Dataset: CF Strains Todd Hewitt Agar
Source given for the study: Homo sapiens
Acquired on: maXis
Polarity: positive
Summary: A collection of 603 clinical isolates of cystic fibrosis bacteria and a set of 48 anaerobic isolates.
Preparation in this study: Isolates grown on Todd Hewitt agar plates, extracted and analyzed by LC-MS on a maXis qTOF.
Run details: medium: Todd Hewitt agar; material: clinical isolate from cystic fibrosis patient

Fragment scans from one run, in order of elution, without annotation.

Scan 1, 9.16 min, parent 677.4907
strong: [108.083, 175.133, 204.159, 551.325, 607.388, 624.892, 663.451, 664.454]
weak: [117.086, 229.137, 291.209, 318.033, 342.774, 349.260, 495.268, 570.636, 602.876, 665.465]

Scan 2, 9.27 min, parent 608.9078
strong: [80.951, 87.044, 115.077, 117.087, 175.127, 200.129, 203.130, 204.131, 230.165, 242.845, 279.179, 297.190, 308.143, 337.959, 401.772, 450.247, 530.336, 605.897]

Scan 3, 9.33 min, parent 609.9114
strong: [115.077, 139.150, 184.886, 190.902, 204.128, 225.108, 261.209, 270.976, 280.153, 284.818, 319.221, 321.924, 324.178, 324.802, 355.256, 417.241, 479.287, 606.382]

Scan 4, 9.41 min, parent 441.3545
strong: [87.058, 149.096, 233.181, 241.814, 254.962, 268.279, 372.935, 441.355]
weak: [137.055, 157.101, 182.896, 215.131, 227.027, 244.207, 302.173, 327.289, 341.186, 343.290]

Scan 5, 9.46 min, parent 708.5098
strong: [177.111, 282.282, 491.021, 495.267, 495.369, 496.274, 551.331, 552.332, 553.327, 596.873, 607.391, 607.517, 608.393, 609.393, 663.450, 663.547, 664.449, 665.461]

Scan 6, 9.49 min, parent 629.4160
strong: [87.043, 115.072, 175.132, 193.091, 200.132, 203.125, 207.124, 229.206, 266.190, 267.134, 268.967, 354.057, 428.999, 463.294, 489.322, 513.428, 568.419, 586.390]

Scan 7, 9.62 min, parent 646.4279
strong: [234.145, 241.104, 280.157, 474.284, 534.308, 586.410, 587.407, 646.425]
weak: [101.098, 109.104, 184.891, 186.904, 262.142, 263.134, 459.271, 472.267, 535.307, 587.489]

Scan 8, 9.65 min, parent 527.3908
strong: [109.023, 184.885, 215.175, 527.393]
weak: [163.141, 200.045, 210.145, 231.206, 243.124, 253.213, 343.150, 357.147, 361.306, 371.255, 417.199, 446.437, 497.594, 507.841]

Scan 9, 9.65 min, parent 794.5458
strong: [130.085, 130.161, 132.102, 176.059, 287.918, 378.240, 387.247, 495.284, 551.320, 552.329, 552.514, 607.391, 608.395, 663.454, 664.456, 665.458, 791.437, 792.685]

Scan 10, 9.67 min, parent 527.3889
strong: [140.957, 156.022, 158.960, 175.032, 184.885, 196.105, 243.173, 311.292, 329.241, 381.334, 387.101, 429.777, 455.882, 467.242, 479.256, 483.333, 525.411, 527.392]

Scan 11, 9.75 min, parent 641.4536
strong: [216.141, 241.101, 280.158, 293.167, 298.163, 299.186, 317.187, 318.185, 335.196, 388.254, 412.252, 477.319, 478.319, 523.400, 575.238, 584.389, 585.396, 641.454]

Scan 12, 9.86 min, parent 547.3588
strong: [130.080, 157.085, 157.111, 157.161, 182.076, 196.055, 210.197, 254.153, 301.142, 320.143, 413.265, 413.307, 414.261, 545.382]
weak: [90.976, 146.979, 229.152, 274.926]

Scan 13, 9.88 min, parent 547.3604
strong: [95.082, 121.106, 157.084, 158.086, 159.088, 172.013, 194.173, 248.130, 268.104, 301.137, 302.146, 304.184, 413.267, 414.265, 415.260, 526.488, 545.411, 545.513]

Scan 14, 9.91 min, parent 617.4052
strong: [107.963, 175.140, 206.136, 215.172, 225.108, 228.263, 281.298, 293.697, 311.148, 382.971, 413.270, 414.265, 561.254, 598.468, 605.574, 615.439, 615.573, 617.407]

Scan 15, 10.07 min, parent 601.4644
strong: [108.089, 175.032, 185.889, 193.044, 207.142, 277.183, 284.810, 319.152, 334.951, 415.277, 440.347, 473.305, 518.740, 598.400, 598.507, 598.542, 599.512, 601.466]

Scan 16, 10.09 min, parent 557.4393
strong: [162.052, 557.438]
weak: [80.946, 123.078, 135.021, 158.968, 162.920, 175.027, 189.107, 214.243, 223.079, 231.095, 336.674, 401.227, 448.272, 503.394, 554.872, 555.369]

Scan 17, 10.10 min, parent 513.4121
strong: [513.411]
weak: [88.077, 109.100, 139.150, 151.149, 176.068, 178.025, 184.885, 184.920, 299.952, 303.128, 307.205, 317.166, 403.149, 438.514, 469.324, 470.231, 511.393]

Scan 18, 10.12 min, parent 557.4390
strong: [557.439]
weak: [121.101, 165.093, 195.080, 200.124, 216.934, 217.107, 372.666, 375.242, 446.249, 448.187, 457.292, 474.287, 496.375, 513.334, 513.447, 515.330, 555.358]

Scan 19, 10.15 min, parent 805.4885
strong: [219.179, 415.174, 416.176, 471.238, 472.235, 527.300, 528.305, 563.221, 564.224, 581.231, 581.251, 582.233, 583.362, 619.287, 620.283, 675.357, 731.411, 803.558]

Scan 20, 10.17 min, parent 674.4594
strong: [150.093, 157.127, 193.194, 251.124, 263.160, 294.134, 335.218, 361.233, 421.258, 422.272, 424.277, 477.320, 507.361, 525.471, 533.375, 583.650, 632.394, 674.459]

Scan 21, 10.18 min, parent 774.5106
strong: [714.488, 771.514, 772.014, 772.495, 774.514]
weak: [117.094, 219.176, 316.165, 334.166, 349.197, 352.798, 390.237, 423.258, 441.299, 660.375, 750.839, 772.598, 772.780]

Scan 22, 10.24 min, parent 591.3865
strong: [162.053, 177.087, 190.021, 194.120, 213.073, 229.071, 311.305, 367.136, 418.225, 419.241, 421.257, 479.262, 481.270, 533.380, 534.388, 552.352, 588.549, 591.383]

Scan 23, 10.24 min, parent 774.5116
strong: [334.159, 772.493, 774.514]
weak: [209.071, 268.967, 288.158, 345.721, 351.166, 352.167, 354.802, 372.159, 472.803, 570.370, 712.493, 713.474, 714.485, 715.492, 772.588]

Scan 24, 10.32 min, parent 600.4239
strong: [109.104, 135.067, 175.106, 200.942, 211.039, 226.953, 264.124, 358.877, 376.174, 421.257, 466.362, 488.302, 490.314, 528.342, 562.456, 597.416, 598.441, 600.419]

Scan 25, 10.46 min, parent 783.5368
strong: [87.044, 124.086, 157.121, 200.123, 201.121, 229.142, 258.172, 258.236, 287.180, 296.697, 316.204, 319.207, 344.038, 429.287, 450.880, 577.873, 666.876, 783.525]

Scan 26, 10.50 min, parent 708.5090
strong: [107.963, 215.165, 235.152, 242.842, 264.131, 284.987, 373.272, 470.738, 551.329, 571.481, 607.387, 608.392, 663.446, 664.455, 665.461, 705.452, 705.514, 706.431]

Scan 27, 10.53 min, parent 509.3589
strong: [80.946, 175.036, 176.070, 178.224, 216.919, 256.265, 270.318, 308.848, 336.943, 382.329, 382.994, 397.234, 398.233, 408.799, 455.386, 467.334, 468.322, 507.357]

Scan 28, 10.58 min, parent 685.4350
strong: [153.086, 183.870, 207.139, 230.062, 247.830, 255.156, 270.178, 284.837, 285.011, 310.292, 331.210, 342.936, 447.156, 551.001, 605.373, 645.367, 683.492, 685.435]

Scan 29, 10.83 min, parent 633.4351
strong: [99.080, 158.958, 172.984, 176.064, 226.950, 296.115, 301.065, 353.807, 451.044, 489.362, 514.506, 516.329, 521.307, 522.319, 577.371, 587.508, 631.401, 633.433]

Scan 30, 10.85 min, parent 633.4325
strong: [90.977, 95.084, 158.963, 176.063, 226.939, 325.030, 329.028, 365.965, 409.178, 411.194, 440.960, 521.307, 522.316, 631.400, 631.570, 633.431]
weak: [282.887, 337.965]

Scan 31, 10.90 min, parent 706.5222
strong: [152.150, 200.958, 206.138, 288.130, 370.144, 389.240, 427.296, 428.776, 436.321, 438.275, 470.954, 594.392, 608.384, 663.444, 667.561, 686.217, 703.512, 706.525]

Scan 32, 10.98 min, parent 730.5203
strong: [107.967, 207.130, 226.950, 233.172, 241.070, 243.837, 270.250, 279.089, 397.179, 461.921, 553.400, 591.355, 616.388, 685.438, 727.460, 727.971, 728.506, 730.519]

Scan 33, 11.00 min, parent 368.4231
strong: [81.071, 158.965, 175.032, 176.041, 176.070, 183.181, 185.893, 211.814, 299.178, 324.321, 325.328, 350.316, 364.187, 368.428]
weak: [162.114, 162.995, 172.031, 184.889]

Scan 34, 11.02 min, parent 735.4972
strong: [215.067, 226.949, 229.137, 239.092, 244.169, 258.105, 391.284, 566.574, 623.388, 731.846, 733.489, 733.983, 735.497]
weak: [164.005, 261.222, 296.995, 427.350, 731.526]

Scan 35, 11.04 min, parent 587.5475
strong: [216.923, 587.546]
weak: [90.974, 117.086, 158.964, 175.061, 219.206, 222.227, 245.074, 252.884, 262.856, 307.205, 324.171, 386.281, 517.432, 519.428, 584.880, 585.425]

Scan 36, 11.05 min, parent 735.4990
strong: [205.101, 221.081, 226.950, 237.078, 239.090, 362.923, 561.335, 623.372, 678.248, 698.437, 731.527, 733.492, 733.552, 733.978, 735.505]
weak: [227.947, 257.100, 408.257]

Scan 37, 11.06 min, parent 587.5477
strong: [158.965, 216.923, 587.549]
weak: [82.943, 90.979, 128.953, 162.061, 244.978, 252.875, 283.286, 284.907, 285.827, 309.222, 316.865, 395.699, 507.876, 519.777, 584.890]

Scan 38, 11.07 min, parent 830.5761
strong: [117.097, 178.012, 193.039, 216.923, 217.174, 226.950, 233.184, 244.144, 255.153, 261.167, 263.205, 343.021, 394.999, 673.865, 700.509, 762.485, 828.561, 830.573]

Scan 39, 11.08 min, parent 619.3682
strong: [80.951, 111.115, 158.967, 160.033, 216.922, 219.194, 226.949, 252.872, 312.939, 352.806, 368.109, 385.168, 481.121, 501.312, 505.371, 551.907, 559.517, 619.364]

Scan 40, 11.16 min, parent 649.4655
strong: [211.060, 213.075, 216.923, 322.159, 350.174, 535.321, 537.340, 647.446, 649.462]
weak: [195.060, 218.923, 229.067, 284.813, 286.140, 304.161, 462.287, 535.363, 646.425]

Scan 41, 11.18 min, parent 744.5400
strong: [158.968, 189.093, 190.800, 206.899, 216.922, 251.086, 273.196, 288.124, 310.920, 336.838, 340.148, 378.248, 446.362, 633.415, 677.219, 700.425, 742.516, 744.536]

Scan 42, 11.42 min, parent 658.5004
strong: [356.974, 544.363, 546.371, 549.322, 656.487, 658.502]
weak: [158.963, 175.036, 219.927, 225.081, 273.025, 301.210, 433.242, 497.363, 510.397, 529.292, 545.373, 547.385]

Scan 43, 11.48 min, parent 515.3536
strong: [74.891, 119.089, 137.136, 149.956, 157.086, 175.032, 176.061, 184.889, 205.154, 213.146, 243.948, 283.269, 332.277, 376.172, 451.380, 470.303, 513.406, 515.352]

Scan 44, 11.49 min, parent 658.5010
strong: [656.484, 658.500]
weak: [140.066, 158.964, 197.081, 225.073, 226.949, 252.868, 320.103, 375.911, 434.250, 489.323, 507.003, 544.364, 546.370, 547.379, 601.432, 647.692]

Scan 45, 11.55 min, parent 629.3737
strong: [90.973, 158.963, 162.053, 162.996, 175.027, 193.044, 226.951, 242.937, 265.201, 289.986, 298.020, 328.102, 343.208, 472.344, 557.346, 562.426, 627.557, 629.373]

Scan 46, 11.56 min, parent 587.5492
strong: [90.062, 90.977, 109.094, 123.933, 176.060, 184.915, 199.127, 204.063, 216.920, 226.947, 247.170, 257.917, 352.795, 401.410, 458.076, 520.970, 585.189, 587.547]

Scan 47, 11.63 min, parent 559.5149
strong: [80.946, 90.975, 125.131, 148.935, 149.018, 158.962, 176.065, 185.090, 226.946, 367.065, 449.283, 457.283, 491.034, 502.764, 515.323, 520.357, 554.660, 559.512]

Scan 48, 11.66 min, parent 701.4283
strong: [87.976, 100.865, 226.953, 242.293, 296.991, 319.215, 330.935, 336.888, 386.277, 446.811, 473.230, 477.326, 614.342, 685.650, 698.450, 698.943, 699.072, 701.435]

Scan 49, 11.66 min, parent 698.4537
strong: [140.902, 164.081, 200.121, 226.954, 242.281, 270.969, 300.792, 326.904, 337.977, 352.899, 362.926, 410.219, 422.873, 424.850, 437.202, 442.811, 516.916, 698.444]

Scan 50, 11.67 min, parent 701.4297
strong: [158.966, 176.067, 226.951, 427.776, 699.460, 701.423]
weak: [90.974, 162.048, 236.168, 298.964, 302.888, 306.995, 311.287, 343.230, 380.077, 465.010, 698.399, 698.962]

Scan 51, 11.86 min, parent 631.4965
strong: [176.067, 226.952, 243.155, 288.938, 324.207, 417.426, 472.997, 474.312, 474.382, 475.318, 530.379, 531.379, 565.482, 586.436, 586.535, 587.440, 588.440, 603.424]

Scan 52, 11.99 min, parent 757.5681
strong: [90.981, 128.951, 200.117, 216.923, 218.914, 226.950, 248.888, 252.879, 311.014, 319.211, 323.159, 352.895, 377.262, 400.999, 645.441, 677.000, 719.444, 757.570]

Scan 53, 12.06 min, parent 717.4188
strong: [85.064, 150.901, 158.963, 206.894, 208.978, 216.922, 226.946, 292.845, 412.851, 417.233, 467.808, 477.323, 497.275, 498.280, 534.006, 713.746, 715.500, 717.416]

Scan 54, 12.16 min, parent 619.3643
strong: [87.043, 110.036, 125.080, 176.067, 213.010, 226.953, 234.915, 264.968, 309.204, 354.230, 389.240, 415.924, 490.295, 560.514, 573.354, 575.366, 578.460, 619.367]

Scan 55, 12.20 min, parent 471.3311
strong: [90.978, 120.001, 134.018, 146.931, 149.142, 185.981, 251.086, 255.121, 287.173, 333.007, 336.929, 368.349, 385.223, 412.983, 427.299, 469.371, 469.437, 471.327]

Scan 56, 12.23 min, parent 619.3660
strong: [135.010, 158.971, 199.071, 200.946, 205.110, 219.015, 225.070, 277.080, 282.985, 325.921, 371.236, 414.038, 418.174, 471.421, 573.447, 616.581, 617.403, 619.368]

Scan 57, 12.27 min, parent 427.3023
strong: [90.977, 99.128, 158.966, 162.041, 176.066, 184.884, 226.952, 230.984, 233.019, 343.070, 425.353, 427.303]
weak: [104.004, 150.935, 204.058, 222.976, 267.220, 425.285]

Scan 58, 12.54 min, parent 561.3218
strong: [82.940, 90.978, 96.972, 125.022, 151.097, 162.046, 177.074, 256.972, 266.991, 342.270, 357.152, 359.257, 515.316, 516.320, 529.822, 559.380, 559.517, 561.323]

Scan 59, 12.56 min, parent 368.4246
strong: [162.999, 325.318, 368.428]
weak: [148.086, 173.964, 176.063, 184.165, 184.896, 234.967, 265.001, 267.168, 273.140, 279.236, 324.326, 327.376, 336.853, 349.304, 366.373]

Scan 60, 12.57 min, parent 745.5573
strong: [87.043, 120.992, 174.959, 195.144, 200.955, 210.050, 216.913, 284.278, 288.966, 306.892, 312.841, 336.926, 363.987, 384.066, 472.896, 633.431, 743.408, 745.561]
